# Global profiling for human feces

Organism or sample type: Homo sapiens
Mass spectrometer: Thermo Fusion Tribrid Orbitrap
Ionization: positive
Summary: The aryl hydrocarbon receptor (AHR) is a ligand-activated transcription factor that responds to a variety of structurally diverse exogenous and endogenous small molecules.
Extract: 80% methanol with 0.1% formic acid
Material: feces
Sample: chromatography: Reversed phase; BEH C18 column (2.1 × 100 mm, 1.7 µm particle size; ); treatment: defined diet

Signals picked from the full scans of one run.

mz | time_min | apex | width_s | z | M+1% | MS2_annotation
122.071 | 1.05 | 1.7e7 | 4 | 1 | 7 | C6H8N3+
133.060 | 1.05 | 1.1e7 | 4 | - | - |
144.048 | 1.05 | 7.1e6 | 5 | - | - |
141.066 | 1.06 | 1.9e8 | 5 | 1 | 6 |
132.102 | 1.06 | 1.0e8 | 6 | 1 | 6 | C6H14NO2+
146.118 | 1.06 | 7.1e7 | 5 | - | - |
94.065 | 1.06 | 5.0e7 | 5 | 1 | 6 | C6H8N+
148.060 | 1.06 | 8.9e6 | 6 | 1 | 6 |
114.066 | 1.06 | 8.0e6 | 5 | - | - |
190.107 | 1.06 | 5.4e6 | 5 | 1 | 10 |
130.086 | 1.09 | 5.1e7 | 8 | - | - | C6H12NO2+
100.076 | 1.09 | 2.4e7 | 6 | - | - |
116.071 | 1.09 | 2.0e7 | 6 | 1 | 5 |
80.050 | 1.09 | 9.4e6 | 8 | 1 | 5 | C5H6N+
119.016 | 1.09 | 7.7e6 | 4 | - | - |
137.027 | 1.09 | 7.3e6 | 4 | - | - |
280.139 | 1.09 | 2.3e6 | 7 | 1 | 12 |
118.086 | 1.10 | 4.8e7 | 12 | 1 | 6 |
162.112 | 1.10 | 1.2e7 | 13 | 1 | 8 | C7H16NO3+
244.118 | 1.10 | 2.4e6 | 6 | 1 | 15 |
101.060 | 1.12 | 1.7e7 | 15 | 1 | 5 | C5H9O2+
246.108 | 1.12 | 1.1e7 | 7 | 1 | 9 |
139.050 | 1.14 | 1.1e7 | 6 | 1 | 5 | Urocanic acid, C6H6N2O2 [M+H]+
108.081 | 1.14 | 9.7e6 | 4 | 1 | 6 |
84.045 | 1.14 | 5.5e6 | 25 | - | - |
174.076 | 1.14 | 4.5e6 | 7 | 1 | 10 |
146.092 | 1.14 | 3.1e6 | 7 | - | - |
114.091 | 1.14 | 2.9e6 | 17 | - | - |
200.092 | 1.14 | 2.5e6 | 9 | 1 | 9 |
186.087 | 1.16 | 3.9e7 | 6 | 1 | 7 | C7H12N3O3+
100.076 | 1.16 | 2.2e7 | 13 | - | - |
150.091 | 1.16 | 3.7e6 | 4 | - | - |
144.102 | 1.18 | 2.1e7 | 15 | - | - | C7H14NO2+
128.082 | 1.18 | 1.1e7 | 4 | - | - |
154.086 | 1.18 | 5.8e6 | 8 | - | - |
146.118 | 1.20 | 6.7e7 | 5 | 1 | 7 | C7H16NO2+
190.071 | 1.20 | 4.7e6 | 7 | - | - |
150.055 | 1.20 | 4.6e6 | 5 | - | - |
163.062 | 1.20 | 3.5e6 | 5 | - | - |
172.060 | 1.20 | 2.9e6 | 7 | - | - |
